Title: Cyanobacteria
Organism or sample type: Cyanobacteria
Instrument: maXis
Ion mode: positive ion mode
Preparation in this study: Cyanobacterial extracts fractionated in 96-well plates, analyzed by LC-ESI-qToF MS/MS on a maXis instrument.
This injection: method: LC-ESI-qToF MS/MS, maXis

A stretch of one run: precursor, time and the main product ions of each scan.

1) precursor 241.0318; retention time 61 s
MZ: [101.9501,128.9846,131.9485,132.9699,136.9926,151.9413,151.9634,154.0705,155.9037,160.9518,160.9910,162.9742,164.0785,164.9699,165.1661,171.0434,173.1055,176.9942,180.9839,181.9928,182.9795,191.8738,196.0698,196.1394,197.9399,197.9749,201.9791,209.0911,212.9357,215.0987,215.9459,219.0184,220.9487,221.8903,224.9570,239.1481]
i: [70,41,40,51,48,40,53,43,40,58,39,999,41,166,43,40,46,59,366,68,41,46,50,43,44,58,43,55,52,54,51,40,40,56,41,47]

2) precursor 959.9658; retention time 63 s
MZ: [179.0118,219.1184,311.3005,533.3514,658.7194,663.6623,747.4418,807.3306,885.2709,959.9641]
i: [73,57,70,67,54,62,91,56,63,999]

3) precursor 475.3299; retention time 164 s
MZ: [133.0833,144.0796,146.0930,155.1031,177.1142,194.1083,207.0997,209.0286,225.1069,258.9930,275.0977,323.2298,331.7551,334.8904,339.2233,351.2842,392.3330,398.1565,401.0245,401.9934,411.2183,413.2587,414.2585,415.1621,419.1411,435.2177,435.7202,436.2229,441.3876,449.1390,451.4572,454.1625,457.3137,459.2961,473.3471,475.3235]
i: [67,107,105,70,120,75,75,62,102,60,70,57,104,58,77,80,67,72,58,74,97,74,67,58,75,60,72,99,70,58,85,48,84,85,60,999]

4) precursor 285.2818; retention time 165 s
MZ: [95.0856,97.0654,97.1026,103.0750,107.0888,117.0872,119.0962,121.1025,135.1134,139.1118,139.1447,145.1181,146.9891,152.9446,158.9055,159.1338,160.1395,166.9620,167.1431,172.9754,173.1530,181.9937,215.2009,219.1104,221.0736,223.2209,234.8659,235.1313,242.0780,244.2688,258.9673,260.9308,266.2569,269.0059,283.1486,285.2784]
i: [67,65,71,58,71,118,75,59,60,60,71,60,59,71,67,97,59,58,127,85,82,64,174,64,60,69,64,67,58,60,63,61,61,77,61,999]

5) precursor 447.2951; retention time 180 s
MZ: [144.0869,149.0204,158.9634,224.1348,245.1563,251.1529,272.1322,278.8336,281.9591,282.9055,293.9392,297.0349,299.0687,331.1866,339.8896,341.1174,359.2463,365.1703,366.1559,369.2238,370.8775,387.2691,390.9550,393.2957,401.2719,406.3143,409.2195,411.6828,429.0049,430.2341,442.1910,444.3235,444.8061,445.2713,445.3350,447.2927]
i: [47,73,49,68,56,62,58,46,60,59,56,51,54,46,89,46,67,68,49,59,58,54,67,52,47,46,62,70,52,52,58,47,59,60,59,999]

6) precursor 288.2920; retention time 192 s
MZ: [100.0763,103.0928,113.0594,116.1068,118.0843,126.0241,134.9772,140.1078,144.0982,146.1312,169.9193,196.9467,205.0744,208.1062,212.1069,217.1386,217.1943,227.2709,228.9449,252.1821,263.9130,266.2035,268.2561,271.2073,273.2137,274.1911,282.1363,286.1985,286.3008,288.2884]
i: [66,58,69,85,57,63,58,79,72,105,57,72,79,63,63,60,88,77,57,94,83,75,69,79,60,88,65,66,85,999]

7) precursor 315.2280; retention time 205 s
MZ: [136.0470,145.1106,151.0699,179.9695,226.1287,230.9691,236.0044,253.1556,257.2437,273.9300,277.0942,279.1984,312.3265,313.1743,313.2079,315.2236]
i: [66,96,50,56,81,70,49,93,60,57,60,67,54,84,220,999]

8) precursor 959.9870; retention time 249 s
MZ: [158.9641,226.9590,296.1194,308.9843,311.2867,315.9843,359.0274,389.1969,595.7604,600.9689,648.8849,688.9680,720.8347,747.7846,770.8582,811.6497,821.8921,848.8368,866.4243,868.9741,880.3442,910.9837,913.0149]
i: [795,734,775,816,835,999,714,877,877,734,795,714,978,856,958,877,775,754,897,835,877,897,775]

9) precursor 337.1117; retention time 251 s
MZ: [132.9875,146.1152,167.0267,231.9020,237.9716,263.2341,303.1772,310.9426,335.1725,335.2249,335.3457]
i: [525,443,433,371,494,422,515,546,350,999,391]

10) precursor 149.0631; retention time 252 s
MZ: [105.0299,105.9496,107.0586,111.1029,120.0805,134.0969,135.1036,136.1041,149.0595]
i: [171,142,145,174,193,254,999,113,196]

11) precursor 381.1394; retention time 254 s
MZ: [134.0314,140.1400,167.0315,233.1553,260.2305,301.2090,305.1659,313.1185,315.1147,316.8834,319.1154,319.2505,344.1258,366.2767,379.1741,379.2365]
i: [624,578,546,999,734,827,656,765,656,609,781,562,734,624,734,749]

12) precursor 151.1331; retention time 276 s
MZ: [103.0548,106.0703,116.9306,131.9978,134.0948,135.1042,136.1083,149.0157,151.1313]
i: [152,178,167,152,589,999,186,144,243]

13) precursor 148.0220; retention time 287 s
MZ: [74.9647,96.0779,106.0698,120.0775,122.0216,125.0050,130.0065,132.0795,134.0940,135.1031,141.1397,148.0207]
i: [403,370,314,282,346,314,435,322,717,999,354,322]

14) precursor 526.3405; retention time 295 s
MZ: [130.0426,135.0204,176.9780,198.0693,232.1032,250.1739,344.1964,345.2053,361.2373,370.2756,377.2929,381.2885,390.2360,396.2207,405.2071,449.3615,452.8694,465.1304,467.1496,474.4509,479.2089,505.0668,507.8747,520.9040,523.2497,524.2504,524.4779]
i: [220,258,225,252,291,247,176,225,192,192,214,269,187,242,214,225,220,220,198,247,318,203,373,258,297,999,209]

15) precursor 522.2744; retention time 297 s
MZ: [144.8898,151.0548,158.9649,179.0862,179.1368,186.1013,197.0596,215.0890,225.2216,288.9086,313.2039,359.0545,360.0431,361.2579,390.2896,412.2433,442.5203,443.4166,456.3231,458.8601,480.4730,481.0097,489.4785,498.5053,499.0030,499.4921,507.4956]
i: [513,500,594,594,486,999,527,635,513,500,554,702,513,607,554,500,567,527,473,607,648,878,473,797,851,715,756]

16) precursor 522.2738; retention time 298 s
MZ: [125.1271,136.9906,158.9648,164.1115,177.1289,235.0927,260.9670,320.0944,346.1744,346.6856,359.6729,361.2408,368.2105,382.2213,390.2343,396.2204,398.8231,405.1627,412.2511,417.1747,426.2547,427.7226,443.0099,460.1480,461.1602,464.1864,468.2941,470.2166,478.0201,480.4858,487.3321,495.9536,498.4904,500.1369,503.3953,507.5034]
i: [543,630,413,934,445,500,684,488,510,467,488,380,445,456,717,500,597,402,413,391,391,478,608,467,467,543,402,434,391,608,456,543,999,434,565,684]

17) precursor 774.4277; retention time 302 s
MZ: [290.9109,385.2424,395.9749,400.9321,419.2502,424.0882,439.8075,441.2275,495.1562,503.7794,503.8821,525.8522,529.2618,558.3502,604.0406,604.2607,605.3275,608.3055,620.8677,648.8130,671.3848,696.8030,699.3634,706.4117,714.7344,730.4338,757.1556,772.4763]
i: [567,671,999,611,581,686,537,805,581,552,805,567,611,671,611,715,641,417,522,611,656,567,581,567,686,552,537,656]

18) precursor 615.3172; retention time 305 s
MZ: [166.0725,205.0641,227.1248,252.1132,257.1716,262.0933,269.1927,273.1841,281.0479,309.1073,309.1983,337.1301,368.1708,370.1758,378.9681,383.1244,393.8710,449.9477,456.0592,456.9181,481.1840,482.1842,482.7916,498.1318,499.1672,515.2059,515.2404,516.2382,516.2769,523.7324,544.2448,555.6638,568.1703,569.8679,612.3193,613.3390]
i: [643,643,848,657,506,506,561,657,493,739,479,534,821,588,534,602,602,588,602,506,999,479,520,493,753,630,780,452,547,671,493,588,602,506,657,821]

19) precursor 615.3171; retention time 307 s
MZ: [192.0359,226.1154,234.8884,242.1151,265.1531,287.1423,287.9117,295.0938,313.1554,329.8226,332.9416,337.1343,368.1687,369.1927,373.8029,393.1844,403.2106,411.8595,413.8690,424.1950,435.1628,445.9133,451.8578,454.1407,461.1006,462.2379,481.1935,483.9600,486.8360,498.2343,506.9915,515.2464,516.2393,523.9422,559.1077,613.3344]
i: [233,221,227,250,437,216,210,306,238,210,233,221,999,289,216,255,261,216,255,221,227,284,216,227,221,227,431,227,301,255,363,829,233,289,221,426]

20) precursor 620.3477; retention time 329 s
MZ: [106.9694,133.0830,189.0909,194.0767,216.1383,228.0980,236.1042,240.1329,266.1099,267.1143,273.1209,288.1548,296.0693,355.1657,356.9128,373.1692,415.9856,477.9864,533.5291,544.1392,545.0076,549.4951,599.0636,617.2596,617.3090,617.4672]
i: [307,299,716,362,393,346,330,307,275,385,244,519,299,999,322,260,291,283,496,393,338,315,354,354,299,346]

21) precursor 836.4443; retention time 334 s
MZ: [99.0795,180.1079,187.0938,191.0228,202.0869,203.0861,260.1293,282.9701,304.9554,313.0530,421.2010,422.2104,438.1992,506.9343,579.2228,581.0777,588.2663,618.3132,623.2862,657.2866,675.3207,676.3605,698.3025,714.3087,716.3011,734.0110,755.7399,758.7462,761.3849,762.2693,765.3600,767.6078,768.7164,775.4067,791.7441,834.5714]
i: [424,535,363,555,434,353,464,414,444,373,424,464,908,525,495,363,424,999,434,414,383,404,565,596,414,414,363,495,585,404,353,454,424,383,363,434]

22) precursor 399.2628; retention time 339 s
MZ: [71.0795,143.0093,149.0247,149.1291,169.0739,175.9506,199.0723,200.0759,201.0776,235.0597,243.1013,253.8578,255.1371,283.2639,299.1611,300.1670,301.1636,301.8635,313.2995,321.2069,332.9437,343.1312,350.1929,356.2215,357.1309,372.9384,376.7835,383.3201,393.6825,397.3156]
i: [95,100,36,41,52,39,782,66,35,36,74,36,37,90,999,232,55,48,47,35,76,40,40,36,43,40,37,40,48,43]

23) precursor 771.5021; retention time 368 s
MZ: [226.9527,270.9713,272.9896,289.1720,292.2425,354.9185,362.9221,369.0855,371.1566,376.9333,390.1284,499.8618,539.8353,560.0218,580.3343,657.8430,675.2279,693.9189,716.4454,724.1144,726.1400,726.2794,727.9374,745.2520,747.0620,767.4431,767.5311,769.7694]
i: [792,999,678,660,735,773,773,678,697,848,942,792,716,961,867,754,660,678,678,716,735,829,678,660,735,848,547,528]

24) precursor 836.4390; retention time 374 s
MZ: [133.9945,175.0997,177.1119,259.1410,260.1251,271.9774,385.9296,393.0377,415.2135,421.1956,438.2019,439.2022,489.8171,497.1419,577.5276,586.2350,616.2753,618.3080,619.3240,620.3292,676.3400,698.3170,702.0877,710.1411,714.3054,715.3171,718.3950,723.8937,731.6671,740.3677,761.3994,762.3882,778.9066,791.8557,802.4575,818.8027]
i: [261,232,232,308,244,261,256,261,232,244,976,366,261,238,290,372,256,523,238,250,238,395,331,250,999,378,244,314,285,296,511,267,273,250,250,244]

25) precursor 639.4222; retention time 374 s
MZ: [183.0964,229.1014,298.9373,325.8477,339.1676,444.4013,445.9422,467.9064,540.0749,553.2676,553.9907,554.3326,555.3076,569.1417,569.1891,573.3984,575.3490,591.9438,594.6728,618.4409,627.0667,635.4599,636.4503]
i: [730,787,960,806,787,884,672,826,999,884,826,711,691,749,864,768,672,884,749,711,730,634,500]

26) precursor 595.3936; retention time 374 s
MZ: [185.0761,186.0866,199.1057,288.9178,330.8924,338.8269,448.1427,478.9254,485.9010,509.2769,592.4128,593.4312]
i: [567,597,999,641,716,805,582,552,567,895,746,641]

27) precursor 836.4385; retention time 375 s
MZ: [167.9256,180.1012,185.9835,270.9846,302.1526,314.0207,332.1245,337.1808,337.2246,359.1406,366.1321,421.1999,438.2009,499.1586,501.3038,501.7628,543.9575,596.8005,618.3132,632.5153,662.9766,675.3203,698.3060,714.3051,715.3075,736.3254,749.1022,761.3834,762.3940,766.7643,767.2879,768.3521,795.8369,832.4918,832.7214,833.4869]
i: [430,347,355,438,430,504,520,347,339,355,322,339,594,413,380,380,339,347,776,330,322,372,430,586,537,372,405,752,999,339,322,330,487,339,388,330]

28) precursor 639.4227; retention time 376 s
MZ: [134.9985,158.9638,199.0946,200.1021,213.1109,239.0320,268.9472,283.1328,290.8831,300.9121,311.3113,330.9070,346.2296,352.9004,364.3333,371.1716,375.1964,388.8438,420.8977,441.0143,517.6980,553.3027,554.2883,591.7844,593.1649,625.4635,636.4401]
i: [580,677,580,951,741,645,645,983,693,613,596,629,645,613,645,677,629,613,564,580,645,999,564,661,693,564,645]

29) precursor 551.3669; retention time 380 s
MZ: [186.0869,215.0882,229.2163,240.1874,243.1261,252.9096,258.9709,268.9377,273.1508,287.1360,303.1362,329.0783,331.1718,416.9069,417.3336,421.2535,425.2077,436.8708,465.2568,470.9771,490.2277,490.8271,496.6815,498.2216,510.5111,518.5004,519.0144,520.3145,526.9739,527.4790,528.9974,529.5239,537.0049,548.3016,549.2880,549.4158]
i: [905,468,510,406,500,531,448,510,416,395,510,375,458,510,458,395,458,416,562,385,510,510,375,375,427,489,427,375,999,468,416,531,406,531,416,510]

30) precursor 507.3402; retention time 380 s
MZ: [141.0463,150.1040,200.1013,225.1462,243.1168,252.0938,259.1214,260.9312,261.1273,276.1552,287.1505,288.9183,311.1888,324.9365,350.3448,358.0031,367.7831,371.1529,380.9232,381.1913,409.7865,421.2246,423.2080,424.9086,446.1279,461.2292,464.2814,475.3012,505.3287]
i: [660,847,677,660,728,762,813,829,880,880,863,643,626,592,914,677,694,795,677,999,694,423,762,694,660,660,694,609,525]

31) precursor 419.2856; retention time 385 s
MZ: [68.9951,133.0772,135.0125,150.0260,185.0405,207.0601,226.9473,289.2159,293.1372,296.8804,298.2776,329.1324,331.8782,350.8950,357.2015,368.9135,377.3082,384.2082,393.8554,395.8840,414.3024,416.1433,416.3828,417.1473,417.2360,417.2977]
i: [486,315,486,423,468,369,315,333,999,351,495,504,324,369,333,396,342,567,378,441,351,333,495,297,396,297]

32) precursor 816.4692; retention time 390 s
MZ: [134.0915,135.0010,152.1073,158.9635,226.9512,262.2024,269.9568,273.1870,282.9791,288.1524,294.9416,332.2010,357.1827,373.1567,383.2336,438.2095,456.2103,483.2691,521.2726,524.2344,539.7891,550.3303,564.1547,584.1853,638.8527,678.3370,694.3401,695.3409,724.1198,732.6213,741.4156,741.4529,755.9211,776.8655,803.5246,814.6640]
i: [400,400,418,913,400,561,390,418,504,599,438,409,447,495,438,637,695,476,447,371,390,390,380,438,533,504,999,904,400,438,989,609,418,428,456,504]

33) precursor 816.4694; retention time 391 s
MZ: [216.9279,259.1087,288.1519,321.9234,354.1394,366.1936,383.2495,385.1685,401.2372,424.1938,437.2329,438.1979,513.3028,523.7974,546.1558,570.2983,612.8728,622.3431,670.8917,671.2526,678.3407,679.3572,694.3396,695.3419,697.4273,703.3589,703.6245,724.8272,727.0201,741.4203,742.0887,754.1663,772.4683,776.2004,799.9359,814.2215]
i: [300,263,306,319,411,319,294,270,392,313,245,809,306,245,245,257,331,276,257,245,343,405,999,601,429,300,263,263,270,545,257,386,263,270,294,251]

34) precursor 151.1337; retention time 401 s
MZ: [53.9926,106.0665,109.0611,112.9522,120.0822,121.0901,134.0938,135.1034,135.1327,136.1067,148.9335,151.1320]
i: [120,135,135,120,117,120,318,999,132,249,117,567]

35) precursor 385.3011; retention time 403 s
MZ: [271.0041,275.1177,298.9377,323.2563,343.1266,371.1643,371.2333]
i: [999,938,714,734,917,754,938]

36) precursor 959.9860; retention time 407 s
MZ: [158.9614,224.9133,226.9548,226.9741,277.9702,286.9496,288.9216,294.9668,351.1496,362.9265,379.1619,445.9261,495.3651,520.0964,583.2669,617.1460,663.0130,716.8714,718.9455,732.9551,778.7800,843.9343,864.3823,865.7693,873.6272,879.7549,913.9602,915.7780,942.5368,945.1804,956.7477]
i: [474,448,999,768,550,448,653,550,538,743,538,538,563,602,448,627,461,538,550,448,589,538,563,487,487,448,602,525,423,525,448]

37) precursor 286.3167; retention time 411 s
MZ: [94.1053,97.0997,100.0593,111.1165,112.1201,129.0475,144.9824,145.8943,149.0227,149.1305,160.1329,167.1429,182.9676,199.1654,200.1831,203.1276,216.9544,220.9352,229.0809,237.2329,240.2276,245.0974,245.1785,247.2392,257.2447,273.2206,283.1635,284.1119,284.1857,284.2943,284.3304]
i: [561,330,354,999,277,300,346,423,407,376,277,307,300,238,269,338,369,346,338,277,292,354,246,292,346,638,354,300,376,830,653]

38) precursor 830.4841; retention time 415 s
MZ: [158.9615,226.9528,232.9005,264.1038,268.1486,269.9569,287.1419,288.1516,302.8903,361.2409,396.2128,401.2398,405.1912,408.2352,412.1424,444.3057,470.2249,523.3784,555.9231,583.3145,584.3051,620.3043,646.9459,675.5177,683.8442,694.3123,697.7878,708.3594,708.3699,717.3757,755.4332,765.4985,768.6952,789.0766,824.9678,828.7249]
i: [447,510,437,447,479,458,426,447,458,437,458,510,468,541,645,510,999,458,489,749,458,447,437,479,604,520,541,624,853,687,458,447,489,458,468,593]

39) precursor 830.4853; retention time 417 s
MZ: [167.1275,194.1173,262.1252,323.2029,325.0084,334.9379,377.1925,383.2378,424.1995,424.7284,447.8868,452.2143,470.2234,485.2005,558.9255,614.3516,628.8583,634.8257,655.9207,694.3755,697.3834,708.3652,708.4891,709.3636,710.3760,717.3755,729.3022,748.3957,751.6819,755.4406,756.4438,775.4800,800.8311,809.4729,809.5891,826.4468]
i: [313,548,265,325,259,253,367,277,301,319,253,421,373,259,289,277,265,325,265,271,289,999,307,331,373,289,289,283,259,548,620,253,271,433,265,325]

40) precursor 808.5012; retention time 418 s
MZ: [184.1269,194.1150,195.1223,197.1388,212.1251,213.1378,220.1639,228.1578,229.1664,242.9215,246.8858,258.9519,297.2168,298.2206,325.2132,327.2221,353.2301,365.3602,366.2280,373.2085,418.1962,434.1884,458.2948,486.2955,487.2965,488.3001,489.1404,524.4673,580.8383,615.3732,733.8397,749.3052,763.8647,766.6942,782.5783,805.8509]
i: [220,472,120,135,129,129,114,809,252,188,147,138,999,249,481,114,129,129,147,214,126,114,255,686,237,182,120,123,120,117,155,129,120,123,117,117]
